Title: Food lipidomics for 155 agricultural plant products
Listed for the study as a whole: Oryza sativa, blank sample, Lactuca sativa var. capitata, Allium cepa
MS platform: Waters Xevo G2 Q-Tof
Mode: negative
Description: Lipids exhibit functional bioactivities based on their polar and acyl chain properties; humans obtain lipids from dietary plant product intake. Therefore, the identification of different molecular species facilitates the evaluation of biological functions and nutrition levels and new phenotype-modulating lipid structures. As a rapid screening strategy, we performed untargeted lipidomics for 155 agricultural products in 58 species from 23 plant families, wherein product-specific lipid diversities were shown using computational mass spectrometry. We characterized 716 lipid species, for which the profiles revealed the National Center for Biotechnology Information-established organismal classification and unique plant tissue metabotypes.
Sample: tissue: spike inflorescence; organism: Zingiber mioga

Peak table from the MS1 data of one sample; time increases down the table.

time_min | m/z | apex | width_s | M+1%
8.14 | 850.7204 | 3.0e2 | 2 | -
8.15 | 1003.8572 | 4.0e2 | 3 | -
8.15 | 110.0363 | 3.0e2 | 2 | -
8.15 | 320.7178 | 5.7e2 | 2 | -
8.16 | 144.8809 | 6.7e2 | 4 | -
8.16 | 322.7166 | 2.8e2 | 3 | -
8.16 | 1002.8481 | 7.0e2 | 2 | -
8.17 | 123.0607 | 2.9e2 | 2 | -
8.17 | 699.5027 | 5.8e2 | 3 | -
8.17 | 136.0456 | 2.6e2 | 2 | -
8.18 | 992.8127 | 3.1e2 | 2 | -
8.18 | 911.7972 | 3.1e2 | 3 | -
8.18 | 669.4539 | 1.0e3 | 2 | -
8.18 | 699.4942 | 5.9e2 | 3 | -
8.18 | 1120.8842 | 5.8e2 | 2 | -
8.18 | 975.8240 | 3.6e2 | 2 | -
8.18 | 673.4747 | 7.1e2 | 3 | -
8.18 | 293.1759 | 3.9e2 | 1 | -
8.19 | 693.4557 | 3.8e2 | 4 | -
8.19 | 991.8082 | 8.2e2 | 3 | -
8.20 | 1018.8281 | 4.8e2 | 2 | -
8.20 | 322.7097 | 4.5e2 | 2 | -
8.20 | 993.8028 | 5.3e2 | 5 | -
8.20 | 783.5799 | 4.5e2 | 2 | -
8.20 | 162.8428 | 4.5e2 | 1 | -
8.20 | 698.4801 | 3.8e2 | 11 | -
8.20 | 231.9326 | 2.8e2 | 2 | -
8.20 | 985.7957 | 2.6e2 | 2 | -
8.21 | 299.1997 | 9.4e2 | 7 | -
8.21 | 889.7032 | 3.2e2 | 1 | -
8.22 | 146.8808 | 2.8e2 | 3 | -
8.22 | 1018.8431 | 3.2e2 | 1 | -
8.23 | 199.8043 | 8.3e2 | 4 | -
8.23 | 187.9420 | 5.8e2 | 2 | -
8.23 | 670.4518 | 3.9e2 | 3 | -
8.23 | 673.4732 | 7.2e2 | 2 | -
8.23 | 885.7888 | 1.1e3 | 4 | -
8.24 | 1001.8308 | 3.8e2 | 3 | -
8.24 | 674.4881 | 2.7e2 | 2 | -
8.25 | 180.8409 | 1.1e3 | 4 | -
8.25 | 109.0406 | 6.4e2 | 2 | -
8.25 | 1268.0061 | 3.5e2 | 3 | -
8.25 | 136.0491 | 2.8e2 | 2 | -
8.25 | 696.4636 | 5.3e2 | 7 | -
8.25 | 1145.9221 | 4.7e2 | 2 | -
8.27 | 886.7828 | 7.1e2 | 5 | -
8.27 | 219.8462 | 5.3e2 | 3 | -
8.27 | 1267.9789 | 4.7e2 | 2 | -
8.27 | 124.0507 | 2.7e2 | 2 | -
8.27 | 1268.9820 | 6.5e2 | 2 | -
8.28 | 673.4834 | 7.0e2 | 3 | -
8.28 | 199.8050 | 4.6e2 | 2 | -
8.28 | 106.0408 | 3.3e2 | 3 | -
8.28 | 320.7082 | 4.1e2 | 3 | -
8.28 | 940.8350 | 4.0e2 | 3 | -
8.29 | 669.4384 | 8.5e2 | 2 | -
8.29 | 1146.9257 | 3.9e2 | 2 | -
8.29 | 299.2047 | 8.1e2 | 4 | -
8.29 | 948.7966 | 3.3e2 | 2 | -
8.30 | 100.9352 | 7.3e2 | 5 | -
8.31 | 180.8390 | 9.2e2 | 3 | -
8.31 | 699.4984 | 5.7e2 | 7 | -
8.31 | 144.8779 | 5.0e2 | 2 | -
8.31 | 756.4506 | 3.3e2 | 1 | -
8.32 | 221.8446 | 3.2e2 | 6 | -
8.32 | 626.5698 | 2.7e2 | 4 | -
8.32 | 563.5758 | 7.8e2 | 6 | -
8.32 | 564.5773 | 5.6e2 | 1 | -
8.32 | 973.7910 | 3.3e2 | 3 | -
8.33 | 299.1989 | 7.8e2 | 6 | -
8.34 | 195.8106 | 8.7e2 | 11 | -
8.35 | 591.5987 | 8.4e2 | 8 | -
8.35 | 697.4760 | 6.6e2 | 4 | -
8.35 | 977.8125 | 2.7e2 | 2 | -
8.35 | 197.8026 | 1.1e3 | 3 | -
8.35 | 697.4836 | 9.8e2 | 10 | 23
8.35 | 669.4525 | 8.4e2 | 4 | -
8.36 | 320.7171 | 3.6e2 | 7 | -
8.36 | 123.0577 | 2.7e2 | 1 | -
8.36 | 616.6083 | 2.7e2 | 2 | -
8.37 | 199.8086 | 5.6e2 | 2 | -
8.37 | 762.4903 | 3.5e2 | 1 | -
8.37 | 674.4790 | 2.9e2 | 1 | -
8.38 | 625.5696 | 4.6e2 | 4 | -
8.38 | 139.0018 | 3.7e2 | 2 | -
8.38 | 148.0504 | 4.6e2 | 3 | -
8.39 | 938.8109 | 5.4e2 | 2 | -
8.39 | 320.7258 | 4.0e2 | 2 | -
8.39 | 142.8832 | 5.4e2 | 2 | -
8.39 | 699.4900 | 3.9e2 | 2 | -
8.40 | 299.2036 | 8.8e2 | 4 | -
8.40 | 322.7167 | 8.2e2 | 2 | -
8.40 | 615.6060 | 7.3e2 | 6 | -
8.40 | 142.0394 | 3.2e2 | 1 | -
8.41 | 100.9335 | 1.1e3 | 8 | -
8.41 | 697.4843 | 9.4e2 | 3 | -
8.41 | 616.6182 | 4.1e2 | 2 | -
8.42 | 121.0394 | 4.5e2 | 2 | -
8.42 | 700.4942 | 3.7e2 | 2 | -
8.42 | 485.2792 | 2.7e2 | 2 | -
8.42 | 109.0426 | 1.0e3 | 3 | -
8.42 | 219.8438 | 4.8e2 | 1 | -
8.42 | 180.8425 | 1.1e3 | 5 | -
8.42 | 1004.8745 | 4.0e2 | 3 | -
8.43 | 995.8204 | 3.6e2 | 3 | -
8.43 | 144.8827 | 5.0e2 | 2 | -
8.43 | 999.8335 | 3.5e2 | 2 | -
8.44 | 672.4651 | 7.2e2 | 3 | -
8.44 | 696.4754 | 3.9e2 | 2 | -
8.45 | 693.4518 | 6.0e2 | 3 | -
8.45 | 180.8385 | 8.1e2 | 3 | -
8.45 | 868.7714 | 7.1e2 | 2 | -
8.45 | 1003.8587 | 6.5e2 | 4 | -
8.46 | 221.8440 | 5.8e2 | 2 | -
8.47 | 144.8791 | 4.1e2 | 2 | -
8.47 | 993.8235 | 3.6e2 | 5 | 72
8.48 | 162.8408 | 3.3e2 | 2 | -
8.48 | 867.7731 | 8.8e2 | 3 | -
8.48 | 899.8182 | 5.5e2 | 1 | -
8.48 | 1004.8454 | 4.6e2 | 4 | -
8.48 | 615.6166 | 3.6e2 | 3 | -
8.49 | 669.4487 | 4.8e2 | 5 | -
8.49 | 195.8098 | 7.3e2 | 6 | -
8.49 | 925.8271 | 4.9e2 | 2 | -
8.50 | 867.7858 | 5.4e2 | 5 | -
8.50 | 926.8470 | 2.7e2 | 3 | -
8.50 | 699.4886 | 7.0e2 | 3 | -
8.51 | 698.4832 | 3.3e2 | 4 | -
8.52 | 672.4755 | 7.8e2 | 2 | -
8.52 | 895.8022 | 5.8e2 | 2 | -
8.52 | 925.8404 | 3.7e2 | 2 | -
8.53 | 673.4816 | 1.1e3 | 1 | -
8.53 | 322.7163 | 4.0e2 | 4 | -
8.53 | 1022.8449 | 3.1e2 | 1 | -
8.53 | 670.4673 | 2.7e2 | 2 | -
8.53 | 1048.8554 | 7.4e2 | 2 | -
8.53 | 1046.8673 | 7.3e2 | 1 | -
8.53 | 696.4664 | 5.2e2 | 5 | -
8.54 | 219.8431 | 9.8e2 | 2 | -
8.54 | 603.6088 | 5.8e2 | 2 | -
8.55 | 699.5002 | 6.0e2 | 7 | -
8.55 | 219.8456 | 5.4e2 | 3 | -
8.55 | 142.8823 | 4.3e2 | 4 | -
8.55 | 123.0515 | 3.0e2 | 3 | -
8.56 | 1046.8521 | 9.5e2 | 6 | 64
8.56 | 221.8456 | 7.5e2 | 1 | -
8.56 | 187.9395 | 5.7e2 | 1 | -
8.56 | 322.7094 | 3.9e2 | 4 | -
8.56 | 674.4858 | 3.7e2 | 3 | -
8.56 | 691.4319 | 2.8e2 | 1 | -
8.57 | 148.0469 | 5.2e2 | 2 | -
8.57 | 669.4504 | 3.4e2 | 2 | -
8.57 | 1032.8766 | 2.8e2 | 2 | -
8.57 | 913.8116 | 4.3e2 | 2 | -
8.58 | 144.8799 | 5.3e2 | 6 | -
8.58 | 142.8798 | 3.2e2 | 4 | -
8.58 | 914.8410 | 2.8e2 | 3 | -
8.59 | 100.9303 | 1.1e3 | 2 | -
8.59 | 694.4553 | 3.2e2 | 4 | -
8.59 | 865.6805 | 3.0e2 | 3 | -
8.59 | 160.8448 | 2.8e2 | 2 | -
8.60 | 299.1994 | 6.4e2 | 4 | -
8.60 | 199.8095 | 6.1e2 | 2 | -
8.60 | 432.6308 | 2.9e2 | 1 | -
8.60 | 199.8021 | 7.1e2 | 2 | -
8.60 | 144.8821 | 6.1e2 | 1 | -
8.60 | 1031.8702 | 5.6e2 | 5 | -
8.60 | 783.5882 | 2.7e2 | 1 | -
8.61 | 693.4369 | 3.3e2 | 2 | -
8.61 | 1047.8385 | 5.0e2 | 2 | -
8.61 | 1587.2106 | 3.6e2 | 2 | -
8.61 | 670.4451 | 4.4e2 | 1 | -
8.62 | 672.4703 | 8.4e2 | 13 | -
8.63 | 142.8835 | 8.8e2 | 2 | -
8.63 | 299.2034 | 7.6e2 | 5 | -
8.63 | 1021.8357 | 5.7e2 | 2 | -
8.63 | 760.4744 | 3.9e2 | 1 | -
8.63 | 322.7166 | 3.5e2 | 2 | -
8.63 | 669.4539 | 6.0e2 | 4 | -
8.63 | 698.4770 | 2.8e2 | 2 | -
8.64 | 696.4653 | 7.0e2 | 2 | -
8.64 | 758.4532 | 4.5e2 | 2 | -
8.65 | 831.7271 | 3.6e2 | 1 | -
8.65 | 674.4984 | 2.7e2 | 1 | -
8.65 | 134.0346 | 2.6e2 | 2 | -
8.66 | 136.0521 | 4.8e2 | 1 | -
8.66 | 300.2045 | 4.4e2 | 1 | -
8.66 | 320.7167 | 3.4e2 | 4 | -
8.66 | 195.8075 | 7.1e2 | 4 | -
8.67 | 966.8670 | 1.1e3 | 1 | 41
8.67 | 1002.8300 | 5.0e2 | 3 | -
8.69 | 699.4936 | 5.4e2 | 4 | -
8.69 | 669.4368 | 4.0e2 | 3 | -
8.70 | 673.4750 | 4.1e2 | 7 | -
8.71 | 101.9344 | 2.7e2 | 7 | -
8.74 | 299.2032 | 8.9e2 | 4 | -
8.74 | 1001.8390 | 7.2e2 | 4 | 88
8.74 | 1028.8382 | 4.1e2 | 3 | -
8.75 | 199.8066 | 4.5e2 | 6 | -
8.77 | 322.7112 | 4.0e2 | 3 | -
